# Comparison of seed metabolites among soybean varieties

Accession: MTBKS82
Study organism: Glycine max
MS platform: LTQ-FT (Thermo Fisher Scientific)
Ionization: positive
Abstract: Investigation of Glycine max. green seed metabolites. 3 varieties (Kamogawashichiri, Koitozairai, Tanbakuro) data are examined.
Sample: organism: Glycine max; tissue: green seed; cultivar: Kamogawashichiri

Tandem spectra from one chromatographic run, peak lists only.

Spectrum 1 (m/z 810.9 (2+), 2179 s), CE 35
strong (>30%): 680.1 736.7
medium (5-30%): 665.9 666.6 681.1 722.6 727.6 737.6 788.0 789.0 793.3 794.1 994.5 1065.5 1066.6 1164.6 1165.7 1221.7 1222.6
weak (<5%): 308.3 723.5

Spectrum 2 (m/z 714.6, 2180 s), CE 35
strong (>30%): 696.4
medium (5-30%): 534.4 573.5 574.6

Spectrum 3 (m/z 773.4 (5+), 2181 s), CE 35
strong (>30%): 929.7 942.0
medium (5-30%): 753.5 905.3 930.5 934.7 938.1 941.3

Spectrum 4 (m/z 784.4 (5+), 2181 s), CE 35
strong (>30%): 956.1
medium (5-30%): 765.0 919.1 944.3 952.2 952.9
weak (<5%): 937.8 943.5 957.2

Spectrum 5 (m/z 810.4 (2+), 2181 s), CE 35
strong (>30%): 679.9 680.5 736.4 737.1 1164.7
medium (5-30%): 666.1 681.5 722.4 723.2 727.9 738.1 788.0 788.6 792.8 793.8 1065.6 1066.7 1165.6 1166.7 1221.6 1222.7 1223.7

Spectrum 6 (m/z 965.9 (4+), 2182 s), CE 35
strong (>30%): 920.1 941.4 1207.1 1216.0 1216.9 1255.1 1256.1
medium (5-30%): 894.9 915.9 934.5 937.5 942.5 950.9 1153.9 1154.9 1173.6 1196.4 1201.3 1211.6 1217.5 1233.0 1246.3

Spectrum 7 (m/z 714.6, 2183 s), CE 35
strong (>30%): 696.4
medium (5-30%): 534.5 573.5 574.5

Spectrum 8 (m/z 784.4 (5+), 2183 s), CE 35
strong (>30%): 956.3
medium (5-30%): 764.9 943.8 944.5 952.4 955.4

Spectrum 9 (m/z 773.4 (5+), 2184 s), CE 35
strong (>30%): 941.3 942.1
medium (5-30%): 753.7 923.6 924.5 929.6 934.7 938.2 942.9
weak (<5%): 895.1 904.9 905.6 927.6 939.1

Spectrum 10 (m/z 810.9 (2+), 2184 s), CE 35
strong (>30%): 679.8 680.6 736.4 737.1 1164.6
medium (5-30%): 308.3 665.9 666.6 722.4 723.2 727.9 738.0 788.0 788.8 793.2 994.5 1065.5 1066.6 1165.6 1166.6 1221.6 1222.6

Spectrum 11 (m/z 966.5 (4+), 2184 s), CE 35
strong (>30%): 919.9 942.0 951.0 1206.8 1216.0 1216.9 1255.0 1255.8
medium (5-30%): 895.1 897.6 904.7 913.0 941.3 946.6 1154.1 1154.9 1172.7 1184.0 1201.1 1207.7 1210.0 1239.2

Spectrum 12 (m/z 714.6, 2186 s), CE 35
strong (>30%): 696.4
medium (5-30%): 534.4 573.5 574.6

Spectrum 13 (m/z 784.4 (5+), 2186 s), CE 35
strong (>30%): 956.1
medium (5-30%): 765.0 938.2 944.0 948.8
weak (<5%): 919.3

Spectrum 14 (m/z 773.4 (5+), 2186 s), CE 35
strong (>30%): 941.5 942.2
medium (5-30%): 905.1 923.7 929.9 935.0 937.0 938.0 938.8 943.1
weak (<5%): 748.5 753.5 929.1

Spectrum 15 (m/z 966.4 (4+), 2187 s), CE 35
strong (>30%): 920.0 941.2 941.9 1216.3
medium (5-30%): 912.9 915.3 934.6 937.9 951.2 1145.5 1150.0 1154.8 1183.4 1184.1 1201.5 1206.0 1206.8 1207.5 1217.0 1254.6 1255.4 1256.6

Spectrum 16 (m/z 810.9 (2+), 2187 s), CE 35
strong (>30%): 679.9 680.7 736.4 737.1 1164.6
medium (5-30%): 308.3 666.1 671.6 722.7 728.2 738.1 788.2 789.2 792.8 793.7 994.6 1065.6 1066.6 1165.6 1166.6 1221.5 1222.6

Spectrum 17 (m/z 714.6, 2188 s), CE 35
strong (>30%): 696.4
medium (5-30%): 534.5 573.6 574.5

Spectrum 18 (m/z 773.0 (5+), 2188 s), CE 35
strong (>30%): 941.9
medium (5-30%): 753.5 930.0 938.2
weak (<5%): 923.9

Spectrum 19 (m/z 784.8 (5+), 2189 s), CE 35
strong (>30%): 956.2
medium (5-30%): 765.1 944.2 948.9 951.7 952.6 955.5

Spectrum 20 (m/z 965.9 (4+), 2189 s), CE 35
strong (>30%): 919.4 920.1 941.9 1216.0 1216.8 1254.9 1255.9
medium (5-30%): 905.2 912.9 923.0 940.8 950.9 951.5 1145.6 1153.8 1154.8 1173.6 1182.9 1201.4 1207.2 1246.0 1249.5

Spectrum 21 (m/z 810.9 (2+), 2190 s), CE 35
strong (>30%): 679.9 680.6 736.7
medium (5-30%): 666.2 722.7 737.6 788.2 793.9 1065.6 1164.6 1165.6 1221.7
weak (<5%): 667.1 727.7 994.5 1066.5 1222.7

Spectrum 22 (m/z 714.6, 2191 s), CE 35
strong (>30%): 696.4
medium (5-30%): 534.4 573.5 574.6

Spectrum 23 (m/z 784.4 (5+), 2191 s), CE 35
strong (>30%): 943.9 955.8 956.6
medium (5-30%): 765.2 919.0 938.3 944.9 951.6 952.5

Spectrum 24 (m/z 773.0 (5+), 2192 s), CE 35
strong (>30%): 941.4 942.1
medium (5-30%): 753.5 905.7 929.6 930.4 935.2 938.1
weak (<5%): 754.7 924.4

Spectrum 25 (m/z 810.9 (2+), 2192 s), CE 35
strong (>30%): 679.8 680.6 736.7
medium (5-30%): 665.9 666.7 722.4 723.1 727.7 737.6 788.1 789.2 793.4 994.5 1065.6 1164.6 1165.6 1221.6 1222.7
weak (<5%): 681.6

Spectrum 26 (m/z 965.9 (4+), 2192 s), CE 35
strong (>30%): 920.0 941.5 1216.3 1255.1
medium (5-30%): 894.5 904.6 930.6 934.8 937.0 938.4 951.2 1153.9 1154.6 1173.1 1174.1 1192.6 1201.1 1205.4 1206.4 1207.3 1217.3 1256.0

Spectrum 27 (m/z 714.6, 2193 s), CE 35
strong (>30%): 696.4
medium (5-30%): 534.5 573.5 574.5

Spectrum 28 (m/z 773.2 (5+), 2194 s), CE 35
strong (>30%): 941.9
medium (5-30%): 753.7 929.7 930.5

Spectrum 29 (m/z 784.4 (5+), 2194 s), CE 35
strong (>30%): 956.2
medium (5-30%): 943.7 944.4 955.4
weak (<5%): 765.3

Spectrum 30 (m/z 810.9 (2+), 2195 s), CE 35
strong (>30%): 666.1 680.1 736.4 737.1 1164.6
medium (5-30%): 667.0 681.1 722.6 727.7 738.0 788.2 789.0 793.6 994.6 1065.6 1066.5 1165.6 1166.7 1221.7 1222.6
weak (<5%): 723.5 792.8

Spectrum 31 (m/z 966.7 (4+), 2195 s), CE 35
strong (>30%): 919.5 920.2 941.4 951.1 1183.5 1206.6 1216.0 1216.9 1255.1
medium (5-30%): 904.7 913.6 937.9 942.7 943.8 1154.1 1169.9 1205.9 1207.6 1239.9 1245.8 1249.6 1256.1

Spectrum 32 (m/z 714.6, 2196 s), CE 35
strong (>30%): 696.4
medium (5-30%): 534.4 573.5 574.6

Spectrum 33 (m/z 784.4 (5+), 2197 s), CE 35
strong (>30%): 944.3 955.8 956.5
medium (5-30%): 765.3 919.3 943.7 948.9 952.1 952.9
weak (<5%): 764.6 938.1

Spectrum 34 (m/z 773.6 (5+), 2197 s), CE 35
strong (>30%): 942.0
medium (5-30%): 753.7 905.1 929.9 934.9 938.3 941.1

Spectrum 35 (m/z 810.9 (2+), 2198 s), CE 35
strong (>30%): 680.1 736.7
medium (5-30%): 666.1 681.1 722.7 727.8 737.6 787.9 788.6 1065.5 1066.5 1164.6 1165.7 1221.6
weak (<5%): 793.3 794.2

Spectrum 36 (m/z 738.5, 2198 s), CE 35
strong (>30%): 597.5 598.6

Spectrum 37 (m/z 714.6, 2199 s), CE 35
strong (>30%): 696.4
medium (5-30%): 534.4 573.5 574.6

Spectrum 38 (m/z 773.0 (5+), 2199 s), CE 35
strong (>30%): 942.0
medium (5-30%): 753.6 929.5 930.2 938.2 941.3
weak (<5%): 934.7

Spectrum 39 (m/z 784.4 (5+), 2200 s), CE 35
strong (>30%): 956.2
medium (5-30%): 765.0 919.3 944.0 944.8
weak (<5%): 951.6 952.6

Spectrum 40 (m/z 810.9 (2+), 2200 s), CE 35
strong (>30%): 680.2 736.7
medium (5-30%): 666.1 681.1 722.7 727.7 737.6 788.3 793.2 794.1 994.6 1065.5 1066.5 1164.6 1165.6 1221.6 1222.7
weak (<5%): 1166.7

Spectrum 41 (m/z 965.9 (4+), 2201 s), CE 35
strong (>30%): 912.6 919.9 941.3 1206.7 1215.9 1216.9 1255.2
medium (5-30%): 904.2 905.3 920.7 923.1 930.0 937.4 942.0 1193.0 1207.5 1210.3 1211.4 1239.1 1248.9 1249.9 1256.0

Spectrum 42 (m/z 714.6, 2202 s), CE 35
strong (>30%): 696.4
medium (5-30%): 534.4 573.5 574.6

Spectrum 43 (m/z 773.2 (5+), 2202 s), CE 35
strong (>30%): 942.0
medium (5-30%): 753.6 905.5 929.7 930.4 941.3
weak (<5%): 924.3 938.1

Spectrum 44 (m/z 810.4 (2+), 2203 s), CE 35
strong (>30%): 680.1 736.4 737.1 1164.6
medium (5-30%): 666.1 681.1 722.6 723.7 727.7 738.0 788.2 789.0 792.8 793.6 994.5 1065.6 1066.6 1165.6 1166.6 1221.6 1222.6
weak (<5%): 667.1

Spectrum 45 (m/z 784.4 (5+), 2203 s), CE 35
strong (>30%): 956.1
medium (5-30%): 765.0 944.0 944.8 951.9 952.7 955.4 957.0
weak (<5%): 948.9

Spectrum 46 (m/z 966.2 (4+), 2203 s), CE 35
strong (>30%): 919.9 941.6 1154.0 1206.4 1215.9 1216.7 1254.9 1255.8
medium (5-30%): 913.0 915.9 920.9 951.3 1160.8 1183.6 1193.0 1197.0 1200.9 1207.3 1211.0 1217.6 1234.8 1239.5

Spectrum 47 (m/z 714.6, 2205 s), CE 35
strong (>30%): 696.3
medium (5-30%): 534.4 573.5 574.6

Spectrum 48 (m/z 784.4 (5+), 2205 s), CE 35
strong (>30%): 955.6 956.3
medium (5-30%): 765.0 938.6 943.8 944.6 951.8 952.9
weak (<5%): 759.4 919.2 949.2

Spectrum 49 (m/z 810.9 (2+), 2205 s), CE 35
strong (>30%): 680.1 736.6
medium (5-30%): 666.2 681.0 722.8 727.8 737.6 788.0 788.6 994.5 1065.6 1066.6 1164.6 1165.5 1221.7
weak (<5%): 723.5 793.5 1222.6

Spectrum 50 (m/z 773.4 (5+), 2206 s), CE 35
strong (>30%): 941.9
medium (5-30%): 753.5 929.5 930.2 938.1 941.2
weak (<5%): 924.2 937.0

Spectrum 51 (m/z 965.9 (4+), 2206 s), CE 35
strong (>30%): 920.0 941.6 951.1 1215.7 1216.5 1255.0 1255.8
medium (5-30%): 904.7 912.9 923.0 938.5 950.3 1154.2 1170.0 1183.5 1193.5 1206.2 1206.9 1210.2 1211.2 1217.5 1250.0

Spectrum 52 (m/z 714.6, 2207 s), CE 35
strong (>30%): 696.4
medium (5-30%): 534.4 573.5 574.6

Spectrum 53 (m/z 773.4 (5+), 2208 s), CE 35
strong (>30%): 942.0
medium (5-30%): 753.7 930.2
weak (<5%): 938.0

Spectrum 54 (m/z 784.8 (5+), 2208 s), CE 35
strong (>30%): 955.7 956.4
medium (5-30%): 764.8 944.1 944.7 951.7 952.6

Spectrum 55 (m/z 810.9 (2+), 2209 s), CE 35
strong (>30%): 679.8 736.6
medium (5-30%): 666.2 680.5 722.5 723.2 737.5 788.2 793.7 1065.6 1066.6 1164.6 1165.6 1166.7 1221.5
weak (<5%): 681.4 727.7 738.1 994.5 1222.7

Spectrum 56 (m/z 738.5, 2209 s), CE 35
strong (>30%): 597.5 598.6

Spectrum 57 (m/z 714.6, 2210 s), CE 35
strong (>30%): 696.4
medium (5-30%): 534.4 573.5 574.5

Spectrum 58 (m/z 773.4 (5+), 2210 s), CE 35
strong (>30%): 941.9
medium (5-30%): 753.6 905.3 929.4 930.2 938.3 941.2
weak (<5%): 924.1

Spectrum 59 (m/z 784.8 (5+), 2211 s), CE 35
strong (>30%): 956.2
medium (5-30%): 765.0 943.7 944.4 952.3 955.5

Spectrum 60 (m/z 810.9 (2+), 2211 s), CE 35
strong (>30%): 680.1 736.4 737.1
medium (5-30%): 308.3 666.1 681.2 722.7 723.6 727.6 738.2 788.2 789.2 793.3 794.2 994.5 1065.6 1066.6 1164.6 1165.7 1166.8 1221.6 1222.6

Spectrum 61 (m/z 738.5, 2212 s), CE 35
strong (>30%): 597.4 598.5

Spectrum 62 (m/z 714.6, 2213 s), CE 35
strong (>30%): 696.4
medium (5-30%): 534.4 573.5 574.6

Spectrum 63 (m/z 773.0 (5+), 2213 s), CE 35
strong (>30%): 942.0
medium (5-30%): 753.7 905.0 929.7 930.5 938.1 941.2
weak (<5%): 923.9
